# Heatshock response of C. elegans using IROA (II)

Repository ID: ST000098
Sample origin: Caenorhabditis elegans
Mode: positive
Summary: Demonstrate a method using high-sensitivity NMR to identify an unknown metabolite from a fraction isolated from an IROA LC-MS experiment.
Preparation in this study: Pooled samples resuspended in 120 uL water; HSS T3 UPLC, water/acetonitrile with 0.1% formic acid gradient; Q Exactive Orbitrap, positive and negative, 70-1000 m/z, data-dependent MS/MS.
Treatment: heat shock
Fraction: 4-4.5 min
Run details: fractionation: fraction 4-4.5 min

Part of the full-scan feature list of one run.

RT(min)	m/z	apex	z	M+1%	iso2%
14.48	111.519	1.2e6	-	-	-
14.48	147.931	1.1e6	-	-	-
14.49	89.507	9.6e5	-	-	-
14.49	125.982	5.6e5	-	-	-
14.50	109.522	9.1e5	-	-	-
14.50	93.504	7.1e5	-	-	-
14.50	281.908	6.8e5	-	-	-
14.51	89.507	1.0e6	-	-	-
14.51	324.934	1.0e6	-	-	-
14.51	320.937	2.5e6	-	-	-
14.51	322.934	1.4e6	-	-	-
14.51	279.911	1.3e6	-	-	-
14.51	314.943	8.8e5	-	-	-
14.51	102.031	6.7e5	-	-	-
14.52	184.986	3.6e6	1	5	43
14.52	181.988	1.6e6	-	-	-
14.52	132.531	6.2e5	-	-	-
14.52	94.502	6.2e5	-	-	-
14.52	115.016	2.9e6	-	-	-
14.52	139.988	6.4e5	-	-	-
14.52	347.898	6.2e5	1	24	53
14.52	153.948	5.3e5	-	-	-
14.52	283.907	5.0e5	-	-	-
14.53	93.504	1.0e6	-	-	-
14.53	226.012	1.2e6	-	-	-
14.54	116.015	1.8e6	-	-	-
14.54	89.507	1.4e6	-	-	-
14.54	103.508	5.1e5	-	-	-
14.55	114.017	4.9e6	-	-	-
14.55	131.534	1.6e6	-	-	-
14.55	228.007	5.0e5	-	-	-
14.57	167.007	5.1e5	-	-	-
14.61	254.084	6.2e5	-	-	-
14.67	153.189	3.8e6	-	-	-
14.68	152.185	1.7e6	-	-	-
14.68	151.182	6.5e5	-	-	-
14.68	147.169	1.9e6	-	-	-
14.71	215.110	9.9e5	-	-	-
14.71	209.090	5.8e5	-	-	-
14.71	217.109	4.9e5	-	-	-
14.72	214.107	4.7e5	-	-	-
14.74	89.507	3.6e6	-	-	-
14.74	208.087	1.9e6	-	-	-
14.74	210.085	8.9e5	1	25	-
14.77	89.507	4.2e6	-	-	-
14.82	89.507	5.2e6	-	-	-
14.83	110.522	3.1e6	-	-	-
14.86	89.507	5.6e6	-	-	-
14.89	110.522	3.3e6	-	-	-
14.96	99.014	5.5e5	-	-	-
14.97	110.023	6.6e5	-	-	-
14.97	110.522	3.9e6	-	-	-
